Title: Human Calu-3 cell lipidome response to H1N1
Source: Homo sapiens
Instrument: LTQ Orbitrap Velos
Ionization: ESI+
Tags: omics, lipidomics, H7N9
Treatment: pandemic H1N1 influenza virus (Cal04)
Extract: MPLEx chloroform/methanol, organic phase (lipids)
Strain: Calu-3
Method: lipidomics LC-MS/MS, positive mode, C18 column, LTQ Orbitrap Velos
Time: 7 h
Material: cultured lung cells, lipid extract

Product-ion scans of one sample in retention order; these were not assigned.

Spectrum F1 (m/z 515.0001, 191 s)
{"peak_list": [[104.991,36],[186.992,100],[268.994,51]]}

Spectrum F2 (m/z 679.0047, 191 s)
{"peak_list": [[104.991,11],[186.993,41],[268.994,100]]}

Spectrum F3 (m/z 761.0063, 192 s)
{"peak_list": [[104.991,36],[186.993,100],[268.994,78]]}

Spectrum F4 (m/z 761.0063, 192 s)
{"peak_list": [[432.991,6],[515.010,15],[596.329,8],[597.021,100],[678.966,44],[717.010,6]]}

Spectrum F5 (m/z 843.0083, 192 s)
{"peak_list": [[514.963,29],[597.002,10],[678.952,100],[761.005,45]]}

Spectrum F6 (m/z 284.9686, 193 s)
{"peak_list": [[104.991,24],[120.002,5],[120.965,100],[186.993,5],[202.966,11]]}

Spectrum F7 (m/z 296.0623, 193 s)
{"peak_list": [[104.106,100],[214.003,16],[236.989,71],[296.062,72]]}

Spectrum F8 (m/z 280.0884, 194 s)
{"peak_list": [[104.106,42],[221.015,100],[280.088,58]]}

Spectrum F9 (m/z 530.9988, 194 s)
{"peak_list": [[104.991,21],[120.965,18],[144.983,17],[186.993,61],[202.966,67],[226.984,100],[268.994,40],[284.968,33]]}

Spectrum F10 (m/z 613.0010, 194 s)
{"peak_list": [[130.048,17],[177.030,72],[179.046,14],[199.068,16],[209.002,11],[211.016,12],[231.040,100],[235.017,37],[288.060,12],[355.069,25]]}

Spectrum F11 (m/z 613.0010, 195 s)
{"peak_list": [[355.091,24],[449.024,7],[484.119,100],[530.992,11],[569.026,9],[595.269,11]]}

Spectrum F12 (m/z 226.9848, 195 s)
{"peak_list": [[104.991,12],[144.983,100],[186.909,5]]}

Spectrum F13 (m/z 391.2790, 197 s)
{"peak_list": [[71.083,6],[113.079,27],[148.977,76],[166.958,16],[244.032,4],[261.024,21],[279.106,100],[308.939,11],[347.016,8],[373.189,4]]}

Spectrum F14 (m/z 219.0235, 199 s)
{"peak_list": [[90.080,11],[135.001,14],[136.878,100],[145.113,48],[149.169,11],[159.048,12],[163.160,19],[177.138,20],[178.035,16],[201.055,30]]}

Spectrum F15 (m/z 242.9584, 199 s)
{"peak_list": [[102.090,16],[128.849,14],[154.808,13],[184.070,100],[185.126,17],[202.883,26]]}

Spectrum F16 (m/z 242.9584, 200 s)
{"peak_list": [[160.888,4],[184.111,100],[225.190,15]]}

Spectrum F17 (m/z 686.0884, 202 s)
{"peak_list": [[429.027,14],[430.082,8],[431.039,22],[557.183,5],[564.007,100]]}

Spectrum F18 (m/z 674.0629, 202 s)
{"peak_list": [[162.990,12],[222.932,20],[249.013,12],[277.008,100],[279.024,15],[295.018,11],[305.969,11],[322.981,11],[323.015,92],[369.000,26]]}

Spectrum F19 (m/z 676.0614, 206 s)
{"peak_list": [[224.930,23],[251.012,14],[277.008,25],[279.006,100],[281.022,18],[307.966,14],[323.014,25],[324.980,14],[325.013,96],[370.998,30]]}

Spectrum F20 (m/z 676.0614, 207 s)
{"peak_list": [[324.998,17],[326.019,5],[368.951,16],[370.036,5],[370.965,100],[371.983,4],[547.069,4]]}

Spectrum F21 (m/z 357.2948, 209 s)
{"peak_list": [[115.037,100],[123.051,14],[133.048,6],[143.029,10],[200.971,7],[206.054,12],[212.061,9],[243.092,13],[285.005,11],[287.003,45]]}

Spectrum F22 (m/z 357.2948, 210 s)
{"peak_list": [[113.057,10],[114.971,45],[133.006,20],[184.001,25],[227.132,13],[228.058,4],[245.090,100],[339.330,10],[340.277,15]]}

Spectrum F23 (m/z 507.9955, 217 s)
{"peak_list": [[136.002,15],[348.065,47],[379.207,5],[410.118,100],[428.206,5],[490.108,9],[498.803,12]]}

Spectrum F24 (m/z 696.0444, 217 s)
{"peak_list": [[133.084,36],[177.109,8],[230.959,8],[244.914,33],[267.037,7],[284.064,14],[345.983,7],[346.992,8],[390.981,100],[422.951,6]]}

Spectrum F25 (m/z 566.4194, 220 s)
{"peak_list": [[322.243,6],[435.351,22],[548.438,100],[549.392,26]]}

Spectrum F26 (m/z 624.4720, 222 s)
{"peak_list": [[114.090,5],[209.162,10],[322.244,12],[341.238,5],[435.326,19],[453.337,8],[548.409,73],[566.419,100]]}

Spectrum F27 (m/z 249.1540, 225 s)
{"peak_list": [[136.071,37],[160.911,5],[169.055,4],[177.004,5],[179.003,5],[192.129,3],[249.154,100]]}

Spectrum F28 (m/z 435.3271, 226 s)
{"peak_list": [[98.983,17],[114.090,7],[208.950,1],[209.162,7],[210.947,4],[226.188,4],[321.260,2],[322.245,30],[339.271,4],[435.327,100]]}

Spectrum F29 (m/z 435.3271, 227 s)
{"peak_list": [[210.927,5],[320.930,25],[322.806,100],[323.868,6],[324.873,27],[417.382,14],[429.248,7]]}

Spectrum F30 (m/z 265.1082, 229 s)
{"peak_list": [[122.063,100],[144.001,51],[206.194,11],[247.143,19]]}

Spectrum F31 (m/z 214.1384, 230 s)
{"peak_list": [[114.026,8],[154.145,17],[157.134,11],[158.004,100],[169.156,19],[170.116,8],[179.116,8],[182.144,17],[196.156,64],[197.082,65]]}

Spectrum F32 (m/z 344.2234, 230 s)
{"peak_list": [[133.084,34],[191.038,64],[198.029,25],[229.920,96],[231.918,38],[239.916,21],[280.809,51],[316.853,22],[320.850,100],[330.846,23]]}

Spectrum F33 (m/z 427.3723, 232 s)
{"peak_list": [[101.058,56],[102.090,5],[111.042,100],[129.053,77],[136.060,55],[147.063,7],[269.208,6],[318.851,5],[348.063,7]]}

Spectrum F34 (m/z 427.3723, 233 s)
{"peak_list": [[128.972,11],[269.155,100],[287.171,23],[409.095,4]]}

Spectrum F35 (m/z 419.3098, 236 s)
{"peak_list": [[127.150,42],[149.003,12],[275.036,100],[293.174,47],[309.014,6],[320.995,10],[359.934,18],[391.815,18],[401.161,15],[402.128,13]]}

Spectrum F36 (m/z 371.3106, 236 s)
{"peak_list": [[101.058,44],[111.043,100],[129.053,80],[147.063,20],[159.004,17],[195.033,25],[229.921,19],[242.984,10],[285.006,10],[354.017,9]]}

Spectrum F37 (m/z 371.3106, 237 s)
{"peak_list": [[128.981,25],[146.982,22],[241.124,31],[259.156,100],[353.171,11],[354.157,7],[355.077,20]]}

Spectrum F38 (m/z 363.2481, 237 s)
{"peak_list": [[149.021,68],[229.919,9],[231.918,56],[241.915,11],[271.960,34],[274.094,11],[281.949,8],[282.807,11],[322.848,100],[332.843,24]]}

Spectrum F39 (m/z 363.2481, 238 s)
{"peak_list": [[99.102,32],[148.980,17],[247.049,100],[265.165,21],[319.015,6],[345.190,22],[346.206,9]]}

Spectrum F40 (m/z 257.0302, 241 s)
{"peak_list": [[97.004,3],[111.019,12],[117.009,8],[147.019,15],[149.034,4],[161.034,62],[163.050,3],[179.044,24],[229.920,4],[257.030,100]]}

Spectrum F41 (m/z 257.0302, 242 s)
{"peak_list": [[111.016,8],[147.062,13],[160.963,100],[163.064,9],[173.039,6],[179.043,16],[226.985,5],[239.134,28]]}

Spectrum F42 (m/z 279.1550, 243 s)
{"peak_list": [[149.029,20],[204.971,100],[219.052,6],[232.984,8],[261.075,30],[262.126,9]]}

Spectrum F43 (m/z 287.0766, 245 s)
{"peak_list": [[124.897,8],[177.007,100],[184.219,8],[187.080,18],[189.028,7],[213.161,7],[243.293,10],[255.112,55],[257.064,13],[269.219,38]]}

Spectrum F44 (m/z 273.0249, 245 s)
{"peak_list": [[127.014,3],[147.019,4],[161.034,36],[163.013,8],[165.029,2],[175.050,2],[177.029,2],[179.044,13],[193.060,5],[273.025,100]]}

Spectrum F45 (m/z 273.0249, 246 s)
{"peak_list": [[146.979,9],[160.979,100],[163.023,5],[179.002,16],[193.219,5],[241.109,6],[255.109,23]]}

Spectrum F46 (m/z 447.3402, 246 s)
{"peak_list": [[138.991,18],[179.033,15],[316.853,21],[318.852,54],[328.847,12],[356.896,12],[358.894,37],[367.741,13],[407.783,100],[417.778,13]]}

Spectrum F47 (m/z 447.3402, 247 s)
{"peak_list": [[99.113,16],[141.082,73],[289.215,100],[307.049,83],[349.029,16],[389.200,18],[405.924,18],[429.238,51],[430.083,27],[431.162,62]]}

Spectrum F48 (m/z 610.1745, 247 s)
{"peak_list": [[149.043,18],[221.081,29],[239.091,15],[281.047,14],[285.006,30],[299.058,18],[355.065,100],[400.978,11],[415.031,9],[418.990,6]]}

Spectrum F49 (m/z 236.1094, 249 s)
{"peak_list": [[138.126,37],[159.063,15],[171.868,17],[189.878,25],[194.884,18],[199.873,9],[212.894,100],[222.889,28],[227.922,10]]}

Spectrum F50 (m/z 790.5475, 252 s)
{"peak_list": [[605.617,100],[634.787,7],[644.076,10],[703.460,9],[706.251,7],[731.028,9],[746.339,11],[764.209,7],[768.814,8],[781.818,18]]}

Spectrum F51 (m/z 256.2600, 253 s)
{"peak_list": [[97.004,1],[111.019,5],[147.019,3],[149.034,2],[154.095,1],[161.034,26],[163.049,2],[179.044,10],[229.920,3],[256.260,100]]}

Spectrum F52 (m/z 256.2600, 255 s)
{"peak_list": [[160.978,100],[162.993,10],[179.102,19],[210.161,4],[224.200,6],[238.179,27],[239.183,11]]}

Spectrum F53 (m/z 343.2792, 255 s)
{"peak_list": [[227.922,12],[229.920,38],[231.918,17],[239.914,8],[240.229,45],[280.809,13],[316.854,30],[319.854,14],[320.850,100],[330.845,21]]}

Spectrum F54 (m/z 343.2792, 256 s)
{"peak_list": [[119.074,21],[231.138,72],[240.223,100],[243.158,34],[253.065,14],[283.014,33],[285.209,26],[311.345,16],[325.050,75],[326.110,57]]}

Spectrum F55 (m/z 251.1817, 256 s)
{"peak_list": [[117.090,6],[209.912,7],[227.922,100],[237.917,28],[241.984,9]]}

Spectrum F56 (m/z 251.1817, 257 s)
{"peak_list": [[117.032,58],[135.149,10],[175.112,86],[177.122,7],[191.247,6],[193.147,15],[205.237,9],[215.227,11],[233.117,100],[234.104,8]]}

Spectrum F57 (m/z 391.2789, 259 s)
{"peak_list": [[113.039,29],[148.931,90],[166.954,19],[260.987,27],[279.077,100],[373.127,4]]}

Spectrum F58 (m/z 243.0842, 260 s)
{"peak_list": [[110.946,8],[168.963,11],[173.021,9],[181.092,12],[187.121,14],[200.968,9],[216.221,8],[223.250,9],[225.045,100],[226.227,60]]}

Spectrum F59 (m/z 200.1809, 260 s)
{"peak_list": [[171.074,2],[172.084,1],[177.006,2],[182.151,1],[187.001,1],[200.181,100]]}

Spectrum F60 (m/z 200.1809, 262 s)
{"peak_list": [[102.004,9],[112.140,11],[147.093,15],[154.073,10],[158.951,20],[160.027,7],[165.130,14],[168.121,17],[182.186,67],[183.147,100]]}

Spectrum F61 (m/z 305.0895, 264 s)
{"peak_list": [[179.069,4],[195.109,4],[245.017,27],[273.069,100],[275.002,4],[287.122,17]]}

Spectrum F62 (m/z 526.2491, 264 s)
{"peak_list": [[162.020,10],[179.046,39],[219.171,100],[233.056,11],[278.153,6],[308.087,32],[379.163,5]]}

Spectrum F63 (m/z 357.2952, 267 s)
{"peak_list": [[115.037,14],[227.922,7],[267.964,38],[298.843,6],[316.853,100],[317.855,5],[326.849,22]]}

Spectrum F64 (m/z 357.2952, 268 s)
{"peak_list": [[113.119,12],[115.022,38],[132.975,25],[227.156,17],[245.111,100],[257.112,14],[296.891,4],[339.127,20],[340.203,11]]}

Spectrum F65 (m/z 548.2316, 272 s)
{"peak_list": [[330.178,6],[419.271,100],[420.210,9],[463.019,5],[487.975,6],[504.052,8],[521.207,6],[530.240,34],[531.274,27],[539.802,16]]}

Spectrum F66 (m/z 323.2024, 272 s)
{"peak_list": [[98.983,11],[113.058,47],[131.068,76],[164.918,5],[189.109,14],[258.803,9],[276.812,100],[286.807,45],[299.827,80],[309.824,23]]}

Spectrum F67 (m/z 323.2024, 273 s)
{"peak_list": [[113.013,14],[131.073,47],[189.048,100],[207.001,30],[210.886,28],[247.135,60],[265.166,71],[305.179,77],[306.083,12],[323.198,19]]}

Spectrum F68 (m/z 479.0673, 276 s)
{"peak_list": [[366.183,31],[373.847,25],[394.130,48],[416.835,30],[435.124,27],[443.203,25],[444.288,21],[451.960,25],[461.371,100],[462.136,25]]}

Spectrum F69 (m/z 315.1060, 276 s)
{"peak_list": [[105.115,6],[117.068,100],[136.997,5],[187.072,7],[187.109,12],[229.977,10],[292.022,5]]}

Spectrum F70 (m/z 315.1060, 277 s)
{"peak_list": [[117.067,81],[124.054,17],[187.052,31],[241.115,30],[255.034,47],[269.202,27],[279.192,17],[283.151,54],[297.120,100],[298.100,90]]}

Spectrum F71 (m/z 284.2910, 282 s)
{"peak_list": [[184.204,10],[223.114,8],[238.212,7],[242.894,6],[248.283,21],[249.149,7],[256.125,8],[256.948,8],[266.045,100],[267.161,45]]}

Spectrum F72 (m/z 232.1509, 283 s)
{"peak_list": [[107.069,100],[118.122,6],[125.936,5],[135.972,5],[170.115,97],[170.995,9],[173.096,12],[173.130,5],[174.126,27],[214.177,33]]}

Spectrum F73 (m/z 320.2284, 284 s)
{"peak_list": [[127.085,10],[152.105,13],[238.151,5],[250.151,100],[320.229,26]]}

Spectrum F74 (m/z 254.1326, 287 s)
{"peak_list": [[150.074,16],[172.099,17],[193.041,23],[195.092,13],[198.209,18],[219.119,16],[222.219,51],[224.209,9],[236.174,100],[237.148,37]]}

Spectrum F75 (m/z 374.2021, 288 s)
{"peak_list": [[274.108,4],[286.031,25],[304.096,55],[356.212,100],[357.067,9]]}

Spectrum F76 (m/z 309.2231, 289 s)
{"peak_list": [[117.062,46],[175.104,100],[193.184,20],[233.131,30],[249.127,17],[251.110,27],[263.247,9],[277.007,11],[279.946,9],[291.140,66]]}

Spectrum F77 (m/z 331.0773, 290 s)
{"peak_list": [[191.075,7],[210.189,10],[227.957,7],[253.061,100],[254.962,38],[287.083,10],[295.172,8],[299.130,9],[313.099,61],[314.081,25]]}

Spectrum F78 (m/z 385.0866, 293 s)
{"peak_list": [[239.164,7],[241.194,14],[255.191,22],[322.117,9],[324.840,16],[327.174,10],[340.886,15],[353.191,7],[367.175,100],[368.244,29]]}

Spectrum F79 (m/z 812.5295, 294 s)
{"peak_list": [[207.980,47],[491.776,20],[605.609,32],[627.631,100],[714.588,33],[725.638,70],[754.493,8],[767.487,8],[775.437,8],[794.984,24]]}

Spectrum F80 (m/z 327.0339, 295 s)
{"peak_list": [[98.983,91],[133.084,4],[174.990,32],[250.998,5],[266.984,5],[280.808,18],[290.804,8],[303.824,16],[318.853,15],[327.035,100]]}

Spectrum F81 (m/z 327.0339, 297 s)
{"peak_list": [[175.021,6],[240.085,5],[250.919,100],[267.110,6],[269.212,10],[309.120,15],[310.039,5]]}

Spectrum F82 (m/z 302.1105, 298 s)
{"peak_list": [[152.088,33],[232.186,34],[241.266,52],[243.034,57],[244.290,19],[256.064,34],[267.130,58],[270.148,20],[284.144,100],[285.253,97]]}

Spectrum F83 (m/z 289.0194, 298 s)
{"peak_list": [[106.085,100],[107.088,22],[112.998,17],[159.077,11],[179.070,13],[227.197,33],[228.202,18],[257.069,38],[265.937,62],[289.021,29]]}

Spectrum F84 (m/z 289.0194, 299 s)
{"peak_list": [[106.145,60],[107.060,24],[159.032,34],[227.240,23],[228.199,20],[231.283,17],[270.237,14],[271.212,100],[272.129,25],[280.306,14]]}

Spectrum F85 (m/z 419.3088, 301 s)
{"peak_list": [[127.081,64],[149.038,10],[167.034,8],[274.071,9],[275.104,100],[293.190,65],[359.689,13],[361.160,10],[401.054,27],[402.008,28]]}

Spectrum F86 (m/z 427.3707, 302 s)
{"peak_list": [[101.058,54],[102.090,5],[111.043,100],[129.053,65],[136.060,18],[147.063,6],[269.207,7],[318.852,4]]}

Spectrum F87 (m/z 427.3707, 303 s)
{"peak_list": [[128.981,11],[269.117,100],[287.156,27],[409.251,6]]}

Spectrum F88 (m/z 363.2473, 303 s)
{"peak_list": [[128.069,14],[130.085,16],[149.021,69],[235.072,30],[236.104,100],[271.961,13],[272.168,15],[307.098,20],[322.849,58],[332.841,12]]}

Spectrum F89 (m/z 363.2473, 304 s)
{"peak_list": [[99.126,30],[149.064,22],[236.068,5],[247.031,100],[265.118,24],[303.040,8],[304.025,5],[319.162,11],[345.188,21],[346.123,5]]}

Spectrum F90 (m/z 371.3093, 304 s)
{"peak_list": [[101.058,42],[111.043,100],[129.053,84],[133.083,8],[138.991,12],[147.063,13],[195.034,19],[268.260,26],[285.007,8],[361.956,14]]}

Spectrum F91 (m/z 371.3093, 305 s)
{"peak_list": [[129.053,19],[147.052,18],[241.119,25],[259.143,100],[313.247,8],[353.203,12],[354.194,6],[355.067,13]]}

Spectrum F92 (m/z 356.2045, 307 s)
{"peak_list": [[250.151,61],[267.964,14],[274.128,3],[286.127,62],[316.853,39],[326.849,9],[356.205,100]]}

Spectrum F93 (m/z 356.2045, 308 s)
{"peak_list": [[227.060,4],[250.101,36],[286.070,100],[320.229,4],[338.126,8],[339.168,10]]}

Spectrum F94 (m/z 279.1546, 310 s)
{"peak_list": [[95.084,19],[120.964,27],[135.115,22],[147.060,17],[149.021,100],[159.078,24],[179.033,17],[255.910,39],[261.142,19],[261.218,47]]}

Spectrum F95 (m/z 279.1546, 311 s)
{"peak_list": [[148.996,14],[167.131,19],[191.088,4],[205.056,100],[243.286,9],[251.166,5],[261.209,32]]}

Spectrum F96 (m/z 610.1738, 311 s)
{"peak_list": [[149.043,16],[221.081,26],[239.092,10],[281.048,14],[285.006,25],[299.058,17],[344.972,5],[355.065,100],[400.979,12],[415.031,9]]}

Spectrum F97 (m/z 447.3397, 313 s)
{"peak_list": [[138.991,7],[149.021,10],[179.032,14],[181.031,8],[318.852,18],[356.896,15],[358.894,44],[389.773,7],[407.783,100],[417.779,22]]}

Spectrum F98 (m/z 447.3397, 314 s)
{"peak_list": [[141.164,63],[289.197,94],[307.146,50],[389.067,36],[403.241,16],[411.220,17],[429.284,76],[430.282,62],[431.155,100],[437.912,27]]}

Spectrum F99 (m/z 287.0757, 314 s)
{"peak_list": [[97.004,5],[154.121,11],[157.059,7],[161.034,6],[177.065,100],[287.078,29]]}

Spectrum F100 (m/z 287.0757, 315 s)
{"peak_list": [[161.028,17],[171.179,9],[177.030,100],[225.093,7],[227.126,10],[243.092,10],[255.169,32],[259.025,58],[269.174,19],[270.206,10]]}
